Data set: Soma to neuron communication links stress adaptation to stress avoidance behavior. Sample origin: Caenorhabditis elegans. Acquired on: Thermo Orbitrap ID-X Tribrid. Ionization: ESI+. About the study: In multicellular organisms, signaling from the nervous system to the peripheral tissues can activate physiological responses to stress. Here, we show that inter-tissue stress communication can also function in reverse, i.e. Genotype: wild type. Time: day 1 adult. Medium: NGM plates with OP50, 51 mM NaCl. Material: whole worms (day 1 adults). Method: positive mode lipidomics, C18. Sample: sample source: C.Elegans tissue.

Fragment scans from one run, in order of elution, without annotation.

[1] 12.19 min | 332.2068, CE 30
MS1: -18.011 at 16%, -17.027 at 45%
top (>50%) | 321.4043, 50.9732, 55.6986, 62.2764, 54.6362, 62.6696, 69.5191

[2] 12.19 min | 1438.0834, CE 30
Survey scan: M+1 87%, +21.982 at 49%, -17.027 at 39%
top (>50%) | 184.0732
mid (5-20%) | 734.5710, 606.1257, 1322.1202, 171.1867, 635.7490

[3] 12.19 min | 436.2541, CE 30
top (>50%) | 149.0234
high (20-50%) | 269.5146, 65.3396, 66.3192, 79.3080, 77.2818, 132.5153, 214.9918, 64.8422

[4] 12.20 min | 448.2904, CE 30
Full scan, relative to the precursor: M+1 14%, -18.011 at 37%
top (>50%) | 88.1121, 85.0328, 115.0006
high (20-50%) | 275.2549

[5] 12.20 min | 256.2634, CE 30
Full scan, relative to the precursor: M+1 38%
top (>50%) | 256.2624
mid (5-20%) | 58.7339, 96.2466

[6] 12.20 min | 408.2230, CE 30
top (>50%) | 396.8446, 172.0414, 251.1058, 351.3584, 98.9757, 134.9737, 55.8931, 384.8924, 375.8316, 205.9624

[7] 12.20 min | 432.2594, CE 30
top (>50%) | 88.1120, 63.3148, 267.4056, 92.8231, 83.2306, 55.1081, 121.5732
high (20-50%) | 58.7441, 227.6944

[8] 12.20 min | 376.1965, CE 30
top (>50%) | 242.7863, 296.9758, 67.7352, 90.4506, 64.7275, 88.1117, 145.4344, 361.5291

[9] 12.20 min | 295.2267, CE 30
top (>50%) | 178.8878, 84.1051, 140.0838, 51.0184

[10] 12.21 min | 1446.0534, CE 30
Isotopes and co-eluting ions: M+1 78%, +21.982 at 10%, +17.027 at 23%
top (>50%) | 601.5165, 563.5048, 564.5055, 602.5266
mid (5-20%) | 184.0732, 738.7167, 649.5579

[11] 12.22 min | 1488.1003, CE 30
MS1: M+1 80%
top (>50%) | 184.0731
mid (5-20%) | 746.5731
low (<5%) | 290.9522, 772.5960, 957.5331, 189.9132, 198.1185

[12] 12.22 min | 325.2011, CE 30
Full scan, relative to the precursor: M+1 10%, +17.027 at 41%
top (>50%) | 175.2852, 60.4469, 229.4262, 84.7112, 251.0130, 213.4903, 70.1533, 58.3542, 116.1926, 279.8274

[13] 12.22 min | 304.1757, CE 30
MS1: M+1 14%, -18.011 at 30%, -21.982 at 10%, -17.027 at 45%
top (>50%) | 76.6773, 215.7355, 161.6789, 52.0971, 203.7899, 58.4056, 184.3521

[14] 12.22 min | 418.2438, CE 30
top (>50%) | 88.1119, 135.5203, 55.8652, 172.2792, 66.0457

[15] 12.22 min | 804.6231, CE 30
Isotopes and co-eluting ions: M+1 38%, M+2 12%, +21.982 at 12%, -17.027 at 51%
top (>50%) | 184.0732
mid (5-20%) | 746.5739
low (<5%) | 86.0967, 342.2236

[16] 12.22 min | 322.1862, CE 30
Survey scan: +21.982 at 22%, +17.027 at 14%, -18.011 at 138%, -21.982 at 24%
top (>50%) | 257.2166, 108.9958, 273.6333, 88.8025, 55.3756

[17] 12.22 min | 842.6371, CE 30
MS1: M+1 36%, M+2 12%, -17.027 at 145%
top (>50%) | 184.0733
mid (5-20%) | 158.2586, 231.6218, 208.4469, 120.7879, 117.8104

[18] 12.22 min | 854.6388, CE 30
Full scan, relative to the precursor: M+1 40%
top (>50%) | 184.0731
mid (5-20%) | 193.7186, 341.3190, 438.2760

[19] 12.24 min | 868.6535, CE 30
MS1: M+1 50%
top (>50%) | 184.0732
mid (5-20%) | 810.6019
low (<5%) | 723.6601, 121.0674, 196.8359, 105.9105

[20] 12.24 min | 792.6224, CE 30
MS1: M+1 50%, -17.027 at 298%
top (>50%) | 184.0733
mid (5-20%) | 651.5384, 202.1066, 753.2126, 377.4060, 83.9610

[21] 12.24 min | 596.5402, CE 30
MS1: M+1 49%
top (>50%) | 95.0857, 281.2216, 281.2640, 165.8537, 177.1207, 158.0297

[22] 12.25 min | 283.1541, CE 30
top (>50%) | 52.5668, 185.4451, 237.5454, 271.5920, 162.2526, 51.5008

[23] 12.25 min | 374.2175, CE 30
top (>50%) | 102.1273, 74.0958, 56.1313, 131.7166, 129.4773, 75.4763, 141.3495

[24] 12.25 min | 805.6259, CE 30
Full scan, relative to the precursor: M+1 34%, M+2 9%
top (>50%) | 184.0732
mid (5-20%) | 623.5016, 185.0778, 146.9821
low (<5%) | 102.1277, 747.5792, 639.7892, 153.8480, 147.9635, 356.2061

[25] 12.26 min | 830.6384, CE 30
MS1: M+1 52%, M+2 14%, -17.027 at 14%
top (>50%) | 184.0732
mid (5-20%) | 772.5808
low (<5%) | 647.5012, 266.0798, 124.9997, 185.0770, 146.9821, 264.0847

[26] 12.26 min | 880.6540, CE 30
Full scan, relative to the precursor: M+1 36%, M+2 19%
top (>50%) | 184.0734
mid (5-20%) | 822.6031, 625.5221, 164.8873, 177.8006, 870.8950, 560.4033
low (<5%) | 370.6861, 291.0084, 474.2988

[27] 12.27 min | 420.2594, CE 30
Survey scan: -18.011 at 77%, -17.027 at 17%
top (>50%) | 60.2191, 71.6608, 281.1474, 65.5278, 139.0557, 123.7832, 81.8172

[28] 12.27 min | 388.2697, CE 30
top (>50%) | 88.1122, 99.9890
high (20-50%) | 365.8826, 305.9630, 193.7944, 362.9940, 54.0186, 66.0549

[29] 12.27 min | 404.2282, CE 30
top (>50%) | 88.1123
high (20-50%) | 313.1610, 284.3279, 348.9388, 320.2563, 71.0509, 379.3233, 161.9641, 188.9032, 363.6579

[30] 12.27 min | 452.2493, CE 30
top (>50%) | 165.1075, 181.4903, 132.9001, 133.0860, 81.1744

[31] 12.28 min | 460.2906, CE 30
top (>50%) | 159.0652, 88.1121, 378.6124, 71.6880, 164.5458, 56.3434

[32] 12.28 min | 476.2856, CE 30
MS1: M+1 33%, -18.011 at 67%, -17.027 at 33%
top (>50%) | 80.6742, 64.2979, 212.5484, 249.1018, 52.5512

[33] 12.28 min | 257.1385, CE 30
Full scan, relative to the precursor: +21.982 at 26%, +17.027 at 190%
top (>50%) | 188.9429, 154.8517

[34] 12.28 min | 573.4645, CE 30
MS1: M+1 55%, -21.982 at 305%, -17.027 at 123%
top (>50%) | 573.4629
high (20-50%) | 91.8670, 67.5532, 61.9721

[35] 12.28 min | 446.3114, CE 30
top (>50%) | 88.1120, 192.1133
high (20-50%) | 309.0324, 140.9891, 324.2077

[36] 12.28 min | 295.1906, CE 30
top (>50%) | 239.2841, 59.5767, 184.6166, 123.1733, 114.2328, 84.4622, 69.4636, 87.2082, 160.5883

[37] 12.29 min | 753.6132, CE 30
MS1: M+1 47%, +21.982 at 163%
top (>50%) | 184.0732
high (20-50%) | 613.5184
low (<5%) | 86.0963, 95.0853, 185.0762, 119.0858, 109.1009, 753.6068, 124.9998, 93.0694

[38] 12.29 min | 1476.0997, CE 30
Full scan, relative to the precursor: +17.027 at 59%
top (>50%) | 184.0731
mid (5-20%) | 772.5837
low (<5%) | 347.3750, 185.0776, 350.1047, 826.2811

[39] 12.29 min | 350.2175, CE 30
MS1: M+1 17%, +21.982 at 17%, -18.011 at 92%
top (>50%) | 70.8892, 233.7678, 298.1944, 107.8722

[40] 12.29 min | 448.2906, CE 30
top (>50%) | 165.6779, 88.1116, 51.1932, 267.9142, 79.3291, 254.9708, 81.7319

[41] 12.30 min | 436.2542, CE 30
top (>50%) | 149.0233, 373.0653, 264.4439, 80.1135

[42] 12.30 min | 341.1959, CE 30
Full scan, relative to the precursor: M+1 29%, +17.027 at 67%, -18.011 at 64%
top (>50%) | 54.0217, 89.3823, 235.5058, 78.5889, 67.7207, 51.1608

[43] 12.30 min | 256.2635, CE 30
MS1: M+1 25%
top (>50%) | 256.2629
high (20-50%) | 126.8960, 132.6082, 50.5864, 247.9307, 101.2681

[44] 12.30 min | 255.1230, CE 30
top (>50%) | 54.2860, 103.8926, 214.0480, 66.2525

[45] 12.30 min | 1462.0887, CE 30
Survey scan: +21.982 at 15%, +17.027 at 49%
top (>50%) | 184.0731
mid (5-20%) | 746.5787, 333.1873, 185.0762, 854.4337, 356.4334, 313.7188

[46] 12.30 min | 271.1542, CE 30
top (>50%) | 119.7953, 191.9846, 132.1626, 112.2193, 57.1135, 251.1056

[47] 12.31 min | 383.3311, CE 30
top (>50%) | 383.3297
high (20-50%) | 208.9531, 349.1569, 241.0664, 316.7712, 97.9140

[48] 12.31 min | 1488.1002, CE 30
top (>50%) | 184.0732
mid (5-20%) | 772.5835
low (<5%) | 773.5848, 185.0770

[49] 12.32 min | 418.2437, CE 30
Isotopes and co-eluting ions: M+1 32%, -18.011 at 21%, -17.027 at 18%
top (>50%) | 293.0061, 183.9593

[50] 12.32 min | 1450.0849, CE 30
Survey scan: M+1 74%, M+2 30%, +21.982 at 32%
top (>50%) | 184.0734
mid (5-20%) | 1229.0989, 203.0529, 430.3500

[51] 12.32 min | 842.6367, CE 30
top (>50%) | 184.0740
high (20-50%) | 405.0517, 391.3724, 545.1801, 145.9458, 407.4741, 512.1069, 429.0101

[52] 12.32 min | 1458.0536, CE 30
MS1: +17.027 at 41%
top (>50%) | 563.5026, 613.5173, 582.8103
high (20-50%) | 550.5544, 575.5062, 601.5191, 290.3605, 523.1199

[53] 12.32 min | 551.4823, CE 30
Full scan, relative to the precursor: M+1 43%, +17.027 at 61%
top (>50%) | 66.0996, 97.8720, 381.8096, 69.0517, 70.8848, 282.6993, 510.0393, 496.4992, 548.3176, 242.2262

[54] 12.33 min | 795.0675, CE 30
top (>50%) | 146.9817, 611.5007
high (20-50%) | 735.4929, 612.5042, 589.5191, 86.0963
mid (5-20%) | 736.4973, 590.5226
low (<5%) | 95.0853, 467.2548

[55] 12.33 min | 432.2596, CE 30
top (>50%) | 114.3103, 77.7657, 335.6904, 109.4977, 93.9069, 51.3074, 365.0952, 71.6998, 103.4790, 88.1722

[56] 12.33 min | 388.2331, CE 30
top (>50%) | 244.8246, 97.0242, 101.8751, 185.8093, 232.2325

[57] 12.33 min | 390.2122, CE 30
top (>50%) | 149.0236
high (20-50%) | 88.4605, 118.8284, 68.8978, 123.7549, 128.5854, 196.6463

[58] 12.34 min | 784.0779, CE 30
top (>50%) | 184.0731
low (<5%) | 146.9814, 86.0963, 611.5062, 735.4863, 124.9999, 185.0764, 504.3439, 589.5184

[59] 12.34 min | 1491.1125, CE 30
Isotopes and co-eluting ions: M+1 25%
top (>50%) | 184.0731
mid (5-20%) | 185.0769, 186.0785
low (<5%) | 773.5917, 774.5930, 772.5829, 997.1060

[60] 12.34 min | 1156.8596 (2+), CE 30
top (>50%) | 184.0739
high (20-50%) | 2265.6897, 417.9975, 1696.6969, 616.0876, 389.7578, 178.5844, 264.5569

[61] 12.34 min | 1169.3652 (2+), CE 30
top (>50%) | 184.0732
mid (5-20%) | 794.5688, 795.5662, 735.4885, 504.3475, 772.5889, 611.5034, 773.6016, 612.5029, 736.5042

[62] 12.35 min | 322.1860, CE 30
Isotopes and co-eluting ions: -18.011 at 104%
top (>50%) | 136.1474, 249.8302, 266.1865, 266.1462

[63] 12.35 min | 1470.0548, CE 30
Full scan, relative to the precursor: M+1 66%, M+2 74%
top (>50%) | 613.5201, 575.5078, 614.5229, 576.5093
high (20-50%) | 466.2668, 338.2368, 205.9308

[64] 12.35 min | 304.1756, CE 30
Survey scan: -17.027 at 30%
top (>50%) | 114.6654, 97.1268

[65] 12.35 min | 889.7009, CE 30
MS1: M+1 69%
top (>50%) | 184.0732
mid (5-20%) | 504.3445, 772.5869, 300.0139, 490.3288, 301.0110
low (<5%) | 216.0222, 475.3553

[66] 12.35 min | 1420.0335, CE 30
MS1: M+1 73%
top (>50%) | 563.4983, 575.5038, 564.5108, 576.5073

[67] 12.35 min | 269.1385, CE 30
top (>50%) | 74.4625, 206.0159, 104.6876, 131.0910

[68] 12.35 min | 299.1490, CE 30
top (>50%) | 86.2580, 88.3512, 152.2555, 81.9862, 91.3219, 118.7215

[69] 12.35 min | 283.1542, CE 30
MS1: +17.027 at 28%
top (>50%) | 63.4631, 134.0094, 92.2694, 76.5794, 152.1945, 237.3883

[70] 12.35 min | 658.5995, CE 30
top (>50%) | 89.0595, 133.0861
high (20-50%) | 175.9613, 86.0540, 127.9213, 290.9712

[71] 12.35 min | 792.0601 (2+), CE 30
top (>50%) | 490.3287, 504.3452, 792.0551
high (20-50%) | 589.5223, 184.0733, 810.5374, 1004.4874, 505.3444, 341.0730, 213.6944

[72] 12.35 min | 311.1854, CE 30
top (>50%) | 273.0366, 137.0520, 51.0300, 62.8840

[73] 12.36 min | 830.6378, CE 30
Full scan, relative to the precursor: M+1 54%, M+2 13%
top (>50%) | 184.0732
mid (5-20%) | 772.5831

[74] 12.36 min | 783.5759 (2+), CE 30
top (>50%) | 184.0731
mid (5-20%) | 794.5628, 611.5007, 735.4924
low (<5%) | 589.5189, 504.3477, 772.5848, 185.0767, 795.5676, 736.5031

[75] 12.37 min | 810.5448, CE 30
top (>50%) | 184.0732
low (<5%) | 86.0962, 124.9997, 162.9556

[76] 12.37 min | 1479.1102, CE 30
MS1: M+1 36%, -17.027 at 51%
top (>50%) | 184.0732
high (20-50%) | 185.0768
mid (5-20%) | 745.0579, 897.8553, 529.1760
low (<5%) | 1441.6063

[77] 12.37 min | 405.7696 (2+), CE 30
top (>50%) | 97.1013, 490.3297
high (20-50%) | 114.2037, 257.3195, 108.3883, 606.9913, 155.7376, 339.2233, 378.6699, 748.5500

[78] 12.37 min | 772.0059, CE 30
top (>50%) | 184.0733
low (<5%) | 86.0963

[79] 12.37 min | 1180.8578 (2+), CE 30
top (>50%) | 794.5699, 735.4996, 611.5035
high (20-50%) | 795.5697, 589.5149, 612.5057, 736.4960
mid (5-20%) | 245.1743

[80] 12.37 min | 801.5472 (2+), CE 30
top (>50%) | 184.0730, 504.3477
high (20-50%) | 490.3307, 185.0768, 505.3486
mid (5-20%) | 1512.0986, 810.3740, 280.6107, 175.4474, 491.3395

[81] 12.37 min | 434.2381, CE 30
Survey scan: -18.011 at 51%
top (>50%) | 79.0351, 50.0145, 78.0349, 92.0419

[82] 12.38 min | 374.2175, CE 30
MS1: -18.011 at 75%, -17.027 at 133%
top (>50%) | 191.8517, 82.0206, 212.2517, 77.0766

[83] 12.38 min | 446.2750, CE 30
top (>50%) | 182.7090, 168.7670, 284.0910, 95.8337, 145.8031, 220.0668

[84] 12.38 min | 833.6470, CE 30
top (>50%) | 184.0733
low (<5%) | 699.8270, 206.0629, 216.9323, 457.9248, 774.3297, 132.1568

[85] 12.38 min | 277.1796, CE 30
top (>50%) | 119.0934, 192.4551, 112.1369, 53.7445, 53.2346

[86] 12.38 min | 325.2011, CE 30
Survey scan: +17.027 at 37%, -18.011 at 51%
top (>50%) | 103.4570, 94.1070, 51.4981

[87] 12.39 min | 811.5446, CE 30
top (>50%) | 184.0732
mid (5-20%) | 185.0766
low (<5%) | 86.0963, 124.9998, 162.9559, 752.4663

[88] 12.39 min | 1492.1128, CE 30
top (>50%) | 184.0730
mid (5-20%) | 185.0770, 186.0792, 916.2751

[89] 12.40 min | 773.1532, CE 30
top (>50%) | 184.0734
low (<5%) | 185.0767, 86.0963, 124.9996

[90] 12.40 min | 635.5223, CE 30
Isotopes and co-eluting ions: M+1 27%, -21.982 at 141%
top (>50%) | 635.5214
mid (5-20%) | 254.6524

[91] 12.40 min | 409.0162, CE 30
top (>50%) | 72.5977, 74.2727, 80.6414, 52.7639

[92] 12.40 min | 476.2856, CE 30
top (>50%) | 419.6816, 279.1307, 144.0627, 95.0641, 453.4764, 106.8974

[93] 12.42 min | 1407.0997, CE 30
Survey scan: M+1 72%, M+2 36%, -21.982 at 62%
top (>50%) | 794.5721, 146.9821, 611.5006, 735.4921, 1093.6265, 1363.6250, 403.2619, 814.3777, 453.6955, 210.2401

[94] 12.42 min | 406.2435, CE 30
top (>50%) | 97.1010, 57.0699, 111.1167, 69.0699
high (20-50%) | 83.0855, 63.9552

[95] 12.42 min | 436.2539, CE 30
top (>50%) | 261.2890, 88.5822, 81.1375, 125.9995, 126.2252, 79.5536, 68.3092, 62.7340

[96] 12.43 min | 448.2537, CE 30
top (>50%) | 56.7934, 56.5746, 53.5884, 80.4021, 60.3582, 65.1464, 185.1022, 174.2388, 64.7659

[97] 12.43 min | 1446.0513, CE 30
top (>50%) | 589.5184, 575.5027, 1083.6050
high (20-50%) | 232.0313, 396.4666

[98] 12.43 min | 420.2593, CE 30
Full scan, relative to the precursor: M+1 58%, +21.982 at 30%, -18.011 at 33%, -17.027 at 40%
top (>50%) | 65.8987, 267.1370, 50.5191, 357.3100, 298.4711

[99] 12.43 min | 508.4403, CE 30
top (>50%) | 165.3243, 91.4816

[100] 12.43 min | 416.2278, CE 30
top (>50%) | 169.0686, 204.6685, 101.1687, 53.3074, 62.1841, 161.4833
